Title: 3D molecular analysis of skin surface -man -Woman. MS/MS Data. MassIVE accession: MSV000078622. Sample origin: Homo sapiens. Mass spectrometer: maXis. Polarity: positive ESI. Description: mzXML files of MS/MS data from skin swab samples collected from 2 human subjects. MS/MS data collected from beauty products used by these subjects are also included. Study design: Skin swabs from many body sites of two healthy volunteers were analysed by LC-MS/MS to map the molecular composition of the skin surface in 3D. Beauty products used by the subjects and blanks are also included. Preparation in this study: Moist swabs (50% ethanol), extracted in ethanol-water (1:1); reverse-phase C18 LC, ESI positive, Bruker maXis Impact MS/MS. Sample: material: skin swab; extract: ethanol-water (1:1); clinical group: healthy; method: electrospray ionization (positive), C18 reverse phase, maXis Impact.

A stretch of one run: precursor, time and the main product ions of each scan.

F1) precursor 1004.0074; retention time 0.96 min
1. 420.9527		25
2. 588.1835		39
3. 684.8809		28
4. 802.5363		32
5. 823.9037		34
6. 917.9780		35
7. 922.0286		32
8. 925.0344		28
9. 928.9670		28
10. 943.9869		100
11. 944.9683		58
12. 945.5211		33
13. 946.0107		28
14. 1002.2756		28

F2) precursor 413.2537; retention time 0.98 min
1. 180.0066		50
2. 184.1017		96
3. 239.7594		10
4. 274.2192		77
5. 274.9645		60
6. 294.2335		10
7. 295.9806		79
8. 303.2076		100
9. 318.0331		42
10. 357.0076		13
11. 362.1022		73
12. 373.2527		71
13. 411.3360		63
14. 411.4160		60

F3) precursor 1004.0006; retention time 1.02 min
1. 222.8722		29
2. 417.7457		28
3. 458.9267		30
4. 541.8429		36
5. 625.2198		39
6. 758.2094		41
7. 768.3428		35
8. 787.3755		43
9. 914.9183		37
10. 943.9776		85
11. 943.9952		90
12. 944.9921		100
13. 945.1242		28
14. 946.0054		31

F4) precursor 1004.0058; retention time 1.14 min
1. 184.8912		31
2. 434.1461		31
3. 443.2164		34
4. 569.9385		33
5. 614.1919		25
6. 776.9509		23
7. 872.4244		32
8. 923.0515		26
9. 932.3501		31
10. 943.9942		100
11. 944.1582		31
12. 945.0134		23
13. 946.0120		33
14. 946.9733		26

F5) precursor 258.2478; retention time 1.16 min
1. 95.0525		54
2. 107.0863		60
3. 192.9688		33
4. 198.1061		100
5. 210.9987		48
6. 256.0806		47
7. 256.2335		31

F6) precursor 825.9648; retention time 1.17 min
1. 181.0899		35
2. 245.8933		71
3. 247.8797		47
4. 282.7682		42
5. 364.7623		37
6. 384.1318		36
7. 445.9526		40
8. 513.5693		40
9. 581.9423		36
10. 581.9795		37
11. 600.8156		40
12. 635.6742		52
13. 670.9279		37
14. 825.9722		100

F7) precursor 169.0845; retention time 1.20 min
1. 95.0545		43
2. 109.0602		33
3. 116.9268		38
4. 139.0831		44
5. 149.0113		40
6. 149.9675		100
7. 151.0908		38
8. 153.1256		37
9. 167.0706		31
10. 169.0858		19

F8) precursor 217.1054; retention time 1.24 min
1. 153.9564		36
2. 156.0576		34
3. 157.0836		33
4. 170.0210		22
5. 174.9926		38
6. 175.1111		34
7. 176.9303		35
8. 179.0039		48
9. 183.0930		40
10. 185.8935		23
11. 199.9477		37
12. 202.0695		33
13. 208.1375		48
14. 217.1014		100

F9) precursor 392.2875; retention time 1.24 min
1. 104.0699		28
2. 149.0216		100
3. 154.0453		22
4. 167.0308		57
5. 197.9126		29
6. 279.1733		28
7. 309.1518		28
8. 329.1666		32
9. 330.9744		38
10. 331.0070		29
11. 331.3112		23
12. 345.0238		31
13. 347.0415		24
14. 390.1890		24

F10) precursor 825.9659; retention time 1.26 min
1. 135.8998		18
2. 247.2216		15
3. 318.1251		14
4. 432.9354		14
5. 474.9276		15
6. 605.3793		18
7. 633.9680		16
8. 667.4874		19
9. 685.4069		15
10. 733.0157		18
11. 754.5577		15
12. 768.9599		14
13. 820.6848		17
14. 825.9676		100

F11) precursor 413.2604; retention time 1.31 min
1. 220.9272		26
2. 235.2231		48
3. 251.1581		64
4. 255.1288		71
5. 323.1856		62
6. 352.9278		61
7. 365.9865		46
8. 369.0311		77
9. 411.3351		100
10. 413.2550		61

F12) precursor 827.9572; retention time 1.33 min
1. 139.8725		19
2. 544.8435		18
3. 583.9194		18
4. 600.4678		20
5. 610.8659		16
6. 669.9324		14
7. 684.1203		14
8. 694.9275		20
9. 712.0251		16
10. 724.1840		20
11. 766.8804		13
12. 825.9615		100
13. 826.1251		11
14. 827.9690		34

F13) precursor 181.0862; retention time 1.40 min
1. 79.0427		31
2. 97.9689		24
3. 100.9527		17
4. 136.0484		25
5. 141.8213		26
6. 141.9546		30
7. 144.1010		37
8. 144.9935		17
9. 146.9339		28
10. 150.0307		20
11. 154.0824		23
12. 155.0747		25
13. 159.9691		21
14. 181.0841		100

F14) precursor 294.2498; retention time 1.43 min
1. 75.0546		44
2. 114.0903		61
3. 142.1216		65
4. 160.1328		100
5. 205.0311		49
6. 212.9601		57
7. 217.0368		53
8. 237.0337		44
9. 271.0414		47
10. 271.9103		45
11. 273.8467		50
12. 275.2713		47
13. 292.0934		71
14. 294.2495		97

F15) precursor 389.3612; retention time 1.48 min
1. 149.0214		100
2. 158.1429		58
3. 219.0261		35
4. 225.0968		46
5. 246.9868		50
6. 261.1528		47
7. 279.1646		39
8. 279.2743		38
9. 305.2100		41
10. 307.1671		39
11. 333.3173		46
12. 350.9301		49
13. 387.0735		46
14. 387.2341		39

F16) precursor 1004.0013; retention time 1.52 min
1. 132.9898		23
2. 243.0026		19
3. 272.0841		18
4. 378.8985		19
5. 398.9450		19
6. 599.3612		21
7. 609.0030		18
8. 860.4252		27
9. 921.9901		17
10. 933.3815		27
11. 941.9071		19
12. 943.9927		100
13. 944.9615		17
14. 945.9610		21

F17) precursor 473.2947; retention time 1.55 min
1. 144.1796		47
2. 241.9520		39
3. 261.1174		62
4. 273.9387		41
5. 302.0542		36
6. 325.9678		34
7. 371.2018		38
8. 392.9454		44
9. 411.0966		35
10. 413.2740		100
11. 414.2582		37
12. 415.2836		42
13. 429.2740		35
14. 430.0001		49

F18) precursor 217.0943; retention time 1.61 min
1. 117.0665		38
2. 119.0756		33
3. 123.0433		32
4. 130.0707		37
5. 131.0440		33
6. 144.0795		100
7. 175.0111		38
8. 183.0958		50
9. 185.1211		31
10. 193.0405		34
11. 195.0088		30
12. 198.0639		38
13. 201.1150		32
14. 208.1376		38

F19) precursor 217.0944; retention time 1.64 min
1. 107.1171		21
2. 126.9730		32
3. 143.0755		31
4. 143.8503		21
5. 144.0800		100
6. 145.0872		25
7. 146.9991		23
8. 155.1094		23
9. 156.0851		23
10. 167.1065		37
11. 168.9148		22
12. 174.0358		26
13. 181.0897		23
14. 183.0988		42

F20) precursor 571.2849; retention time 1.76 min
1. 194.0815		19
2. 223.0978		16
3. 279.1581		15
4. 283.1526		19
5. 297.1414		100
6. 298.1455		16
7. 331.9563		15
8. 370.2823		14
9. 378.0740		22
10. 413.2747		15
11. 481.0234		15
12. 526.4965		18
13. 526.5135		20
14. 538.1840		20

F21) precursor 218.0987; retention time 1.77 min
1. 124.0077		22
2. 136.0831		17
3. 141.9113		22
4. 144.0125		31
5. 144.0807		100
6. 145.0006		18
7. 145.0828		55
8. 155.0324		25
9. 159.0854		16
10. 171.0919		24
11. 173.1074		23
12. 183.1067		30
13. 200.1306		20
14. 202.8142		24

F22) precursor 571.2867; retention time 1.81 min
1. 203.8584		12
2. 245.0545		15
3. 295.1321		12
4. 296.1342		12
5. 297.1440		100
6. 298.1483		15
7. 378.4570		13
8. 431.9542		12
9. 453.0950		12
10. 460.9959		12
11. 465.1458		11
12. 478.0769		15
13. 526.4976		21
14. 527.0092		12

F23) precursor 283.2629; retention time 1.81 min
1. 95.0814		81
2. 111.1188		92
3. 177.1261		83
4. 212.0574		89
5. 218.0199		68
6. 221.1341		74
7. 226.9548		75
8. 243.0429		77
9. 251.0632		87
10. 252.0702		94
11. 262.9795		66
12. 263.9939		100
13. 276.8980		75
14. 281.2400		72

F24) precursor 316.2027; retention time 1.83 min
1. 109.9993		100
2. 115.0425		63
3. 139.9573		66
4. 149.1373		75
5. 189.2242		60
6. 191.1702		65
7. 192.8911		71
8. 226.9520		72
9. 242.9965		89
10. 255.0715		88
11. 259.0089		61
12. 299.1180		66
13. 301.2213		66
14. 314.2429		61

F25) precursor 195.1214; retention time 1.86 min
1. 134.9908		84
2. 135.0798		61
3. 140.0062		75
4. 148.0530		39
5. 165.0111		86
6. 165.0469		100
7. 174.9953		65
8. 181.1593		62
9. 185.0209		69
10. 192.9742		21

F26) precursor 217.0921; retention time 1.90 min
1. 115.9837		12
2. 117.0575		13
3. 128.9883		14
4. 143.0752		13
5. 144.0818		100
6. 145.0853		20
7. 153.1253		15
8. 156.0427		14
9. 171.0894		23
10. 171.1439		14
11. 174.9913		12
12. 183.1021		17
13. 201.1083		12
14. 215.1253		13

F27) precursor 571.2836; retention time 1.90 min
1. 120.0758		11
2. 186.0917		10
3. 206.8188		11
4. 255.1256		11
5. 279.1397		12
6. 280.1133		9
7. 297.1406		100
8. 298.1477		20
9. 367.1449		11
10. 383.0892		11
11. 466.1426		10
12. 467.9619		11
13. 529.5942		12
14. 551.5117		9

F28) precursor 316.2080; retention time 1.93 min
1. 116.0674		76
2. 135.0428		67
3. 145.0750		70
4. 163.0383		82
5. 194.0594		67
6. 207.0136		82
7. 216.1084		82
8. 216.1279		100
9. 217.1219		91
10. 227.0901		89
11. 257.0366		91
12. 262.1511		98
13. 288.0970		85
14. 298.1552		76

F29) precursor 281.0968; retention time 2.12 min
1. 123.0807		65
2. 149.1299		63
3. 183.0470		75
4. 211.0937		67
5. 223.0984		78
6. 229.0042		60
7. 235.0643		86
8. 235.1161		65
9. 237.1069		68
10. 241.2250		100
11. 242.1904		60
12. 261.1077		94
13. 275.0928		60
14. 278.0782		73

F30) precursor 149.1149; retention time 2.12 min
1. 105.9501		91
2. 108.0790		96
3. 110.0076		49
4. 113.9585		64
5. 130.0523		100
6. 131.0051		42
7. 131.9978		89
8. 134.0937		96
9. 134.1145		87

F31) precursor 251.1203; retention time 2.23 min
1. 87.9731		10
2. 109.0974		11
3. 115.9538		11
4. 119.9524		12
5. 151.8572		12
6. 162.9493		11
7. 173.0944		12
8. 203.1546		12
9. 206.0469		13
10. 210.1120		10
11. 217.1072		12
12. 249.0431		17
13. 249.1138		11
14. 251.1243		100

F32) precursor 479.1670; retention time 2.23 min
1. 185.0821		100
2. 194.0571		46
3. 197.0835		58
4. 207.0741		34
5. 209.0799		35
6. 216.0850		46
7. 219.1000		41
8. 227.0899		62
9. 236.0799		44
10. 250.1184		35
11. 281.1039		56
12. 329.1306		35
13. 370.9913		36
14. 410.1292		36

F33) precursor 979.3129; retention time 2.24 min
1. 280.1134		27
2. 336.9610		22
3. 347.1418		23
4. 413.1172		28
5. 501.1581		100
6. 502.1606		29
7. 503.1366		29
8. 571.1215		24
9. 607.1191		22
10. 679.2106		23
11. 696.5975		22
12. 808.0997		27
13. 943.9799		55
14. 958.6752		31

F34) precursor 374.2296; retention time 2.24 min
1. 145.0869		38
2. 184.0341		33
3. 195.1255		100
4. 204.9285		59
5. 207.1167		42
6. 225.1120		46
7. 251.0257		33
8. 281.0769		55
9. 285.3471		42
10. 303.2768		44
11. 313.0553		42
12. 324.1597		34
13. 341.1092		54
14. 357.2132		81

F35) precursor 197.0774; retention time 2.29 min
1. 109.0225		29
2. 119.0516		28
3. 125.0404		36
4. 133.0633		28
5. 138.9796		41
6. 140.0501		58
7. 152.0436		35
8. 154.0305		31
9. 155.0674		38
10. 157.9980		36
11. 177.0124		36
12. 179.0092		28
13. 181.0828		28
14. 197.0805		100

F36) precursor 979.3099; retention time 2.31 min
1. 299.1147		9
2. 317.1108		10
3. 369.1121		10
4. 387.7673		9
5. 392.1060		11
6. 467.1272		12
7. 490.5774		12
8. 496.1841		18
9. 501.1555		100
10. 502.1544		26
11. 631.1252		10
12. 740.5682		9
13. 789.9459		10
14. 796.1389		10

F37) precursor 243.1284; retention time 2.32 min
1. 85.8782		45
2. 104.9672		53
3. 129.0693		42
4. 132.0972		67
5. 133.1024		32
6. 159.0804		40
7. 164.1277		47
8. 169.1424		33
9. 171.1179		48
10. 183.0957		33
11. 197.1306		79
12. 225.1149		66
13. 241.1110		50
14. 241.1457		100

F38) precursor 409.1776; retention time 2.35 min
1. 136.0601		18
2. 155.0773		25
3. 230.9847		18
4. 232.0051		18
5. 261.0793		23
6. 267.9640		17
7. 315.1048		24
8. 333.0890		21
9. 344.1339		22
10. 346.1082		20
11. 349.1398		23
12. 365.1574		17
13. 407.2568		28
14. 409.1836		100

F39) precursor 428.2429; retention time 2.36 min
1. 116.0975		38
2. 140.0352		29
3. 169.0727		29
4. 178.0946		28
5. 221.0458		29
6. 228.1412		36
7. 277.2133		35
8. 338.1643		33
9. 370.0377		33
10. 385.9084		24
11. 411.2220		100
12. 413.2145		31
13. 423.2102		24
14. 426.2069		30

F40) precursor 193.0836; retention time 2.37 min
1. 98.1016		100
2. 114.9466		40
3. 121.9706		68
4. 128.9836		82
5. 133.0360		89
6. 139.9834		66
7. 149.9527		79
8. 153.0122		53
9. 159.0756		73
10. 170.0782		94
11. 174.9954		61
12. 181.1992		45
13. 183.0232		73

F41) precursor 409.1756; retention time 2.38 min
1. 125.0404		76
2. 138.0825		82
3. 181.0869		68
4. 236.0511		100
5. 262.1059		84
6. 278.1616		98
7. 294.0695		74
8. 314.8996		90
9. 319.1092		80
10. 323.2287		98
11. 349.1953		76
12. 370.1982		82
13. 391.0938		80
14. 401.2025		90

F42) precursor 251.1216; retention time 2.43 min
1. 150.1915		36
2. 158.9900		96
3. 160.9610		68
4. 191.0986		100
5. 217.1246		19
6. 219.1057		66
7. 231.8472		58
8. 233.0852		66
9. 249.0743		43

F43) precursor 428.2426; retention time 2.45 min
1. 110.0661		22
2. 115.0361		27
3. 129.0535		22
4. 187.7760		27
5. 200.0912		29
6. 201.9931		23
7. 217.0954		22
8. 253.0382		32
9. 268.1754		29
10. 411.2184		100
11. 412.2291		47
12. 420.1486		28
13. 423.8527		28
14. 426.1585		22

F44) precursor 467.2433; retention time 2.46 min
1. 108.9934		28
2. 195.0999		26
3. 226.9610		27
4. 249.0556		31
5. 275.1986		30
6. 287.1483		31
7. 290.8056		28
8. 293.0294		28
9. 338.0943		30
10. 381.9303		29
11. 448.1482		27
12. 464.8157		31
13. 465.3909		35
14. 467.2490		100

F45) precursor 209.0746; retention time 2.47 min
1. 95.0892		14
2. 138.0590		10
3. 149.1324		10
4. 151.0880		12
5. 153.0588		10
6. 157.0960		10
7. 164.0001		13
8. 171.0631		16
9. 180.0812		14
10. 181.1270		12
11. 189.1228		14
12. 207.1002		11
13. 207.1406		14
14. 209.0780		100

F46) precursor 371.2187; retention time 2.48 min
1. 133.0875		82
2. 177.1045		96
3. 187.8168		76
4. 239.1124		91
5. 260.0091		95
6. 265.0881		100
7. 281.0599		78
8. 295.0804		96
9. 300.0825		76
10. 311.1670		98
11. 317.1992		89
12. 355.0733		80
13. 355.2570		82
14. 369.3483		82

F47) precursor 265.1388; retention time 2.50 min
1. 111.0475		25
2. 115.0510		26
3. 139.0686		28
4. 181.0818		32
5. 187.1055		26
6. 192.8274		29
7. 193.0845		32
8. 219.0904		31
9. 227.0748		38
10. 248.1321		29
11. 249.1135		31
12. 251.0853		34
13. 263.1319		25
14. 265.1414		100

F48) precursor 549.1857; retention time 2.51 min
1. 115.9536		41
2. 236.9905		50
3. 241.1107		41
4. 295.1144		54
5. 325.1310		49
6. 341.0977		51
7. 354.0688		47
8. 358.1473		45
9. 363.0641		57
10. 513.2521		48
11. 522.2775		60
12. 526.5140		57
13. 547.2150		54
14. 549.1795		100

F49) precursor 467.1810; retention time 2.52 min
1. 108.1473		70
2. 137.0529		87
3. 141.0023		70
4. 199.0564		72
5. 240.9346		77
6. 246.0525		73
7. 257.2438		68
8. 284.1311		78
9. 321.1172		70
10. 335.0818		83
11. 357.2140		92
12. 413.8087		73
13. 435.2946		90
14. 451.9097		100

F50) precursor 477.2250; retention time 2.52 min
1. 123.0586		7
2. 125.0581		8
3. 202.9559		7
4. 218.0493		8
5. 219.1027		9
6. 288.9554		8
7. 307.0730		6
8. 315.1148		7
9. 372.8985		8
10. 425.4067		7
11. 463.2721		8
12. 468.9135		8
13. 475.2397		6
14. 477.2295		100

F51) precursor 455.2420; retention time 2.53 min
1. 111.0433		33
2. 119.0537		38
3. 120.0722		37
4. 236.0968		36
5. 254.1441		35
6. 257.1353		35
7. 280.1031		31
8. 353.0921		35
9. 367.2018		40
10. 386.8896		48
11. 413.2764		37
12. 447.1332		33
13. 453.2224		33
14. 455.2486		100

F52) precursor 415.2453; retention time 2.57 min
1. 184.1163		68
2. 216.1170		42
3. 219.1529		41
4. 243.1392		45
5. 252.0893		48
6. 257.1513		46
7. 285.0347		43
8. 300.9520		41
9. 302.1477		45
10. 327.2051		43
11. 346.7967		59
12. 371.2326		52
13. 401.1145		48
14. 413.2621		100

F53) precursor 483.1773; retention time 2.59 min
1. 137.0587		16
2. 140.0655		9
3. 175.0740		9
4. 199.9727		9
5. 239.0753		10
6. 248.0513		10
7. 265.1527		8
8. 282.2755		8
9. 315.1202		12
10. 321.1241		12
11. 357.1235		13
12. 414.6713		10
13. 476.1467		9
14. 483.1832		100

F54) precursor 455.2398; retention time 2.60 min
1. 109.1055		86
2. 129.0963		92
3. 155.0769		88
4. 195.1363		66
5. 199.0956		66
6. 218.1021		71
7. 234.1497		66
8. 250.9938		75
9. 263.0504		74
10. 277.1331		68
11. 283.1389		68
12. 438.1017		72
13. 452.3115		80
14. 453.2089		100

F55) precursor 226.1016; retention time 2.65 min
1. 81.0476		88
2. 105.0712		77
3. 119.0851		100
4. 120.0810		98
5. 165.0750		86
6. 167.0987		70
7. 173.0682		81
8. 177.9617		75
9. 178.0865		81
10. 190.8677		75
11. 191.1483		96
12. 207.0766		81
13. 209.1526		81
14. 211.0448		86

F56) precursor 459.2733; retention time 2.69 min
1. 131.0850		20
2. 133.0891		40
3. 139.0428		21
4. 143.0467		25
5. 177.1129		52
6. 208.0655		22
7. 221.1363		23
8. 266.1615		24
9. 277.1000		23
10. 372.2338		26
11. 399.1133		20
12. 445.2874		23
13. 447.7055		21
14. 459.2770		100

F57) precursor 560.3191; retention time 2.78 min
1. 111.0442		4
2. 133.0855		8
3. 177.1157		6
4. 181.0498		6
5. 199.0965		6
6. 305.1615		12
7. 349.1921		5
8. 455.3010		5
9. 499.2789		5
10. 499.7755		4
11. 543.3025		100
12. 544.3012		34
13. 544.3615		5
14. 545.3088		8

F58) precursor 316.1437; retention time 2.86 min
1. 139.8677		36
2. 149.0556		36
3. 175.0950		38
4. 187.1136		38
5. 203.1145		38
6. 219.1261		43
7. 237.0821		40
8. 244.0429		37
9. 266.1096		50
10. 273.0532		44
11. 278.0715		40
12. 279.1345		64
13. 305.1031		54
14. 305.1592		100

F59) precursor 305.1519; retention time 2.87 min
1. 115.0765		72
2. 137.0622		88
3. 150.0329		74
4. 153.0833		92
5. 154.0574		72
6. 219.1261		75
7. 239.2138		78
8. 258.0832		80
9. 260.0988		77
10. 270.0426		85
11. 271.1295		82
12. 274.1329		100
13. 292.1542		89
14. 294.1783		75

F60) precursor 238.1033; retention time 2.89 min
1. 126.9616		100
2. 130.0706		91
3. 151.9650		94
4. 154.0032		81
5. 181.1269		85
6. 191.9579		93
7. 192.1028		83
8. 194.7780		83
9. 195.1225		72
10. 200.0067		74
11. 205.0908		78
12. 210.0368		83
13. 219.0998		81
14. 221.1253		70

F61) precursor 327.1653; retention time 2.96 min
1. 133.0863		59
2. 138.0988		58
3. 186.0916		65
4. 196.1080		64
5. 208.0915		74
6. 211.0634		55
7. 231.1144		67
8. 255.0143		61
9. 265.1238		92
10. 291.7532		74
11. 313.1431		54
12. 316.6748		60
13. 325.1672		80
14. 325.1980		100

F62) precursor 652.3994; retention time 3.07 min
1. 131.0460		21
2. 133.0884		33
3. 228.1375		19
4. 235.1434		21
5. 268.1569		21
6. 285.1333		26
7. 288.1741		19
8. 320.1903		19
9. 347.0558		20
10. 353.2040		22
11. 355.1554		22
12. 407.1673		21
13. 635.3878		100
14. 636.4015		45

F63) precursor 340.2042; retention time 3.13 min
1. 124.0769		49
2. 149.0982		47
3. 155.1091		57
4. 165.1284		46
5. 177.1096		100
6. 199.1297		48
7. 221.1380		97
8. 238.1530		43
9. 239.0076		43
10. 265.1591		52
11. 287.1717		44
12. 305.1750		46
13. 312.1434		54
14. 338.1927		46

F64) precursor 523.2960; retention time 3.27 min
1. 133.0845		21
2. 177.1087		20
3. 267.0972		21
4. 332.1950		15
5. 382.2214		15
6. 479.2694		21
7. 480.1630		18
8. 495.1624		17
9. 501.2838		29
10. 510.4780		15
11. 512.7758		17
12. 513.2803		16
13. 520.2475		19
14. 523.3027		100

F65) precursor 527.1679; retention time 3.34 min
1. 145.0533		14
2. 153.0563		38
3. 181.0504		100
4. 182.0528		19
5. 185.0788		29
6. 297.1387		14
7. 325.0934		31
8. 334.1646		14
9. 343.1044		62
10. 384.1310		15
11. 393.1705		14
12. 416.1725		14
13. 451.1656		16
14. 509.3239		14

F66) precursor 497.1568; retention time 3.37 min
1. 109.0329		12
2. 123.0410		13
3. 151.0386		100
4. 153.0527		15
5. 169.0475		18
6. 185.0787		32
7. 263.1506		16
8. 264.1427		14
9. 285.8244		14
10. 295.0789		18
11. 313.0906		53
12. 314.1007		14
13. 480.1419		15
14. 494.3663		13

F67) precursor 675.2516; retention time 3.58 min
1. 104.0596		18
2. 137.0552		57
3. 151.0381		100
4. 152.0410		30
5. 181.0451		46
6. 313.0917		98
7. 327.1525		22
8. 343.1260		32
9. 388.2020		19
10. 424.1515		19
11. 503.7604		20
12. 517.1008		21
13. 630.1699		22
14. 670.2097		20

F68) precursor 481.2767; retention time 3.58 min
1. 91.0440		48
2. 133.0876		100
3. 201.0832		47
4. 209.0485		38
5. 231.0296		37
6. 239.1547		42
7. 298.1739		37
8. 318.1177		34
9. 371.2291		90
10. 426.2459		45
11. 438.7435		45
12. 454.2819		43
13. 470.2029		38
14. 479.2695		57

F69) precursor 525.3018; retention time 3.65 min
1. 114.0563		48
2. 133.0814		45
3. 179.8756		41
4. 195.1281		47
5. 299.0904		45
6. 308.1935		40
7. 383.2304		40
8. 415.2635		60
9. 469.7717		44
10. 502.5643		44
11. 504.4354		47
12. 517.1871		41
13. 523.2836		95
14. 525.2967		100

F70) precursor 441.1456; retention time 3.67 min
1. 166.0926		57
2. 179.1076		76
3. 218.0757		58
4. 232.1229		59
5. 240.0796		71
6. 243.1670		62
7. 245.1199		100
8. 258.1990		68
9. 357.0935		70
10. 399.0641		58
11. 438.2349		75
12. 438.7393		80
13. 439.2006		65
14. 439.2328		87

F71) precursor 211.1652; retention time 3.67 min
1. 109.1022		48
2. 123.0387		53
3. 129.9888		58
4. 135.1185		100
5. 137.1018		57
6. 167.0650		52
7. 175.1399		53
8. 180.0971		60
9. 192.0847		52
10. 192.9573		49
11. 193.1536		51
12. 195.1233		53
13. 202.1004		66
14. 211.1659		48

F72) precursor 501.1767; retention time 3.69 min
1. 76.9369		8
2. 149.0278		10
3. 180.0837		8
4. 213.1632		8
5. 273.7607		12
6. 325.0989		8
7. 350.7025		8
8. 390.1530		7
9. 440.9680		8
10. 441.1502		100
11. 442.1513		23
12. 443.1620		9
13. 455.1709		10
14. 484.2539		10

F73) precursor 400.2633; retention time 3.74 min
1. 95.0484		12
2. 107.0077		13
3. 115.1128		16
4. 137.0575		13
5. 165.0593		14
6. 180.0810		17
7. 240.7491		14
8. 288.8773		13
9. 323.1207		13
10. 343.2143		13
11. 364.0885		13
12. 385.1765		14
13. 398.2215		17
14. 400.2683		100

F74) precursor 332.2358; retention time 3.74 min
1. 97.0653		72
2. 123.0828		74
3. 137.0598		89
4. 144.1030		67
5. 181.9634		77
6. 186.2081		84
7. 213.0818		79
8. 214.0532		69
9. 238.0885		72
10. 248.1170		75
11. 248.1452		75
12. 255.1475		66
13. 263.2085		100
14. 287.1345		72

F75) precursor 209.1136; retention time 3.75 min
1. 146.1024		47
2. 165.0466		87
3. 170.9770		38
4. 173.1385		71
5. 175.1029		75
6. 177.0545		84
7. 191.1121		100

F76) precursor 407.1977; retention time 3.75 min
1. 127.0713		18
2. 181.0357		18
3. 193.0733		21
4. 205.0478		19
5. 209.0845		19
6. 241.0982		22
7. 254.1376		22
8. 262.0120		19
9. 263.1375		25
10. 303.1202		19
11. 341.0975		22
12. 405.2229		21
13. 405.2963		27
14. 407.2031		100

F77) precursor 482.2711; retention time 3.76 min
1. 92.0952		52
2. 137.0599		41
3. 145.0388		42
4. 152.0631		42
5. 250.8078		45
6. 276.1487		41
7. 283.1623		41
8. 295.1349		41
9. 319.1124		41
10. 439.1479		49
11. 476.9389		77
12. 479.2686		49
13. 480.2583		100
14. 482.2649		43

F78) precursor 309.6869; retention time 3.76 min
1. 121.0292		62
2. 143.0943		87
3. 146.1097		61
4. 153.0882		58
5. 175.8596		62
6. 187.1491		80
7. 231.0931		73
8. 250.1149		100
9. 251.1294		65
10. 277.1168		61
11. 288.0730		66
12. 290.2083		57
13. 293.1774		63
14. 293.2137		58

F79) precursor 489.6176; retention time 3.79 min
1. 137.0902		60
2. 177.1113		70
3. 188.1033		100
4. 193.0817		60
5. 195.0919		69
6. 210.1059		64
7. 243.1414		67
8. 254.1409		58
9. 309.1725		60
10. 317.7132		67
11. 327.1509		58
12. 381.0865		62
13. 449.7545		76
14. 483.5668		70

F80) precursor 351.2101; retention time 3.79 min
1. 107.0778		10
2. 113.9712		8
3. 142.1175		10
4. 185.9884		7
5. 207.0620		7
6. 231.1324		9
7. 233.1155		7
8. 306.0941		8
9. 320.1158		8
10. 333.0847		8
11. 349.1641		15
12. 349.1716		7
13. 349.2007		7
14. 351.2137		100

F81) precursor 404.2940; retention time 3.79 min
1. 143.1086		77
2. 167.0658		82
3. 181.0894		80
4. 192.0378		93
5. 231.0598		86
6. 260.2080		80
7. 263.1354		84
8. 296.1582		79
9. 326.1654		93
10. 332.0685		91
11. 382.4281		100
12. 402.1527		84
13. 402.1758		89
14. 402.2391		95

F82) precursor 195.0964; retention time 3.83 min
1. 132.0573		26
2. 133.0311		19
3. 133.1046		20
4. 134.9039		27
5. 138.0613		22
6. 144.0912		20
7. 146.9795		17
8. 150.1183		21
9. 161.0602		16
10. 163.0482		17
11. 164.0562		15
12. 172.0458		17
13. 185.0857		20
14. 195.0985		100

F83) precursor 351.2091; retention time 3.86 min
1. 143.0847		28
2. 160.1367		36
3. 172.0718		33
4. 176.9010		31
5. 177.1340		35
6. 228.1346		32
7. 233.9761		30
8. 253.1519		31
9. 255.2143		39
10. 258.9189		36
11. 289.1514		28
12. 303.1064		38
13. 317.2053		34
14. 349.1946		100

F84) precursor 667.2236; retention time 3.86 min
1. 132.0595		57
2. 140.0537		65
3. 179.1288		57
4. 192.1370		58
5. 462.7964		61
6. 474.1640		63
7. 489.1758		59
8. 543.9004		77
9. 545.5354		87
10. 581.1760		60
11. 651.6219		67
12. 655.4020		59
13. 659.3566		65
14. 665.3427		100

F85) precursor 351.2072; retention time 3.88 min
1. 89.0759		25
2. 129.0669		26
3. 163.0685		22
4. 239.0877		20
5. 243.1918		24
6. 282.8912		22
7. 283.2930		26
8. 289.1481		21
9. 316.3914		19
10. 317.2119		18
11. 333.2336		18
12. 344.7796		20
13. 349.1543		66
14. 349.1990		100

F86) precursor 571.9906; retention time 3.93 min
1. 177.1132		53
2. 257.1413		49
3. 298.1683		48
4. 312.1714		48
5. 327.1667		45
6. 351.2286		48
7. 358.8931		45
8. 360.7391		47
9. 392.1879		50
10. 557.3214		59
11. 563.3278		48
12. 568.6829		50
13. 570.2903		100
14. 570.3201		46

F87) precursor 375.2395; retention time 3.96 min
1. 131.0938		30
2. 151.0438		37
3. 198.1836		100
4. 210.1635		36
5. 215.1290		32
6. 242.2128		74
7. 303.2380		33
8. 309.0953		43
9. 327.1795		34
10. 329.2199		32
11. 339.1999		35
12. 359.2251		30
13. 373.1249		34
14. 373.2124		55

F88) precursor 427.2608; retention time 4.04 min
1. 107.0818		18
2. 123.0488		18
3. 125.0580		17
4. 133.0769		22
5. 233.1639		18
6. 238.1621		22
7. 255.1220		17
8. 255.1665		18
9. 287.0029		19
10. 295.1894		28
11. 367.1023		22
12. 373.1307		17
13. 382.6535		21
14. 427.2645		100

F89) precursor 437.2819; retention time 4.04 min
1. 109.1013		20
2. 192.0762		17
3. 281.1296		22
4. 291.2295		20
5. 303.1860		22
6. 312.2136		20
7. 355.2453		18
8. 359.2477		21
9. 371.1208		21
10. 378.2437		24
11. 381.2338		18
12. 406.0957		26
13. 435.2414		63
14. 437.2869		100

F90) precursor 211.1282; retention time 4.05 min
1. 103.0529		40
2. 121.0642		29
3. 131.0528		39
4. 135.1165		27
5. 153.0906		22
6. 170.9874		26
7. 174.0589		38
8. 175.1450		30
9. 176.9962		44
10. 191.0750		26
11. 193.1219		29
12. 205.0592		28
13. 209.0656		24
14. 211.1291		100

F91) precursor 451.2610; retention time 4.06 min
1. 141.0920		16
2. 225.1116		29
3. 246.1116		21
4. 255.1126		17
5. 261.1687		18
6. 320.1833		24
7. 335.1813		34
8. 375.2115		21
9. 405.7591		23
10. 414.2741		21
11. 443.2570		19
12. 444.0409		23
13. 449.2438		50
14. 451.2656		100
